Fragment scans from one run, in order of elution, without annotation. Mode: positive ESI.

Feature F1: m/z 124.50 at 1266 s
59.049=999; 65.038=490; 72.080=172; 73.063=489; 79.053=241; 91.053=137; 94.066=137; 107.073=193; 108.076=168; 114.088=240; 115.053=142; 118.085=994; 121.030=404; 122.097=437

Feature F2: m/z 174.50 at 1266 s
57.068=160; 73.064=193; 91.053=141; 93.060=113; 102.090=119; 105.068=115; 131.081=114; 135.104=151; 149.022=508; 158.099=150; 158.154=999; 159.157=160; 163.041=144; 170.095=114

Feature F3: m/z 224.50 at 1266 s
93.068=156; 105.070=170; 145.104=228; 149.024=857; 159.066=186; 177.054=165; 177.128=191; 205.160=999; 206.163=176; 207.033=247; 207.172=150; 217.109=198; 219.180=212; 220.181=277

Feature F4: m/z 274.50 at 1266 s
57.071=34; 121.029=33; 149.025=999; 150.028=169; 205.087=66; 256.303=36; 270.284=43

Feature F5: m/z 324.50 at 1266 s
112.895=540; 133.096=566; 139.001=728; 147.079=580; 151.096=924; 217.195=486; 253.216=565; 263.235=478; 277.216=480; 304.300=999; 305.124=545; 311.252=639; 315.256=510; 319.279=525

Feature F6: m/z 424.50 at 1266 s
129.018=372; 185.082=396; 273.065=632; 357.279=521; 375.296=637; 387.322=382; 389.334=418; 401.326=363; 403.329=527; 405.342=727; 413.225=999; 413.314=494; 415.289=901; 421.335=521

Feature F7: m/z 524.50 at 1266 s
281.055=446; 475.393=454; 491.377=571; 493.392=641; 501.397=566; 503.319=691; 505.335=913; 506.337=337; 507.358=649; 509.347=999; 513.357=537; 515.372=506; 519.405=605; 521.331=389

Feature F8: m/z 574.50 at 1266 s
279.234=467; 371.229=317; 550.631=454; 551.352=429; 551.633=317; 555.352=327; 557.369=468; 559.474=999; 560.477=335; 561.492=399; 562.424=479; 569.300=399; 570.460=659; 571.343=338

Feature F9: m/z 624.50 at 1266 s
355.075=442; 415.257=277; 603.412=352; 610.186=537; 611.185=367; 611.344=318; 613.418=308; 614.485=999; 615.458=711; 616.455=344; 617.468=441; 618.459=299; 619.477=501; 621.418=337

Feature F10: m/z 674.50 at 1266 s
184.074=999; 459.281=73; 651.449=48; 653.438=128; 654.440=53; 655.430=48; 658.512=313; 659.407=58; 659.509=97; 661.478=77; 663.416=118; 664.441=84; 665.428=55; 670.458=49

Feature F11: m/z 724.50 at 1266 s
184.074=739; 185.077=100; 540.474=44; 664.473=63; 665.469=26; 680.448=140; 681.446=57; 683.553=35; 701.562=999; 702.565=675; 703.566=264; 704.570=80; 711.491=34; 713.500=63

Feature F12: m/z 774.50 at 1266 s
184.074=999; 723.547=390; 739.510=333; 751.567=349; 758.218=573; 758.565=606; 759.222=344; 759.579=426; 760.211=399; 760.587=365; 766.537=332; 767.496=922; 768.498=557; 772.561=334

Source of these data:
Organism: Homo sapiens
Instrument: TripleTOF 5600+
Clinical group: NASH with hepatocellular carcinoma
Material: serum
Method: SWATH positive mode
Dataset: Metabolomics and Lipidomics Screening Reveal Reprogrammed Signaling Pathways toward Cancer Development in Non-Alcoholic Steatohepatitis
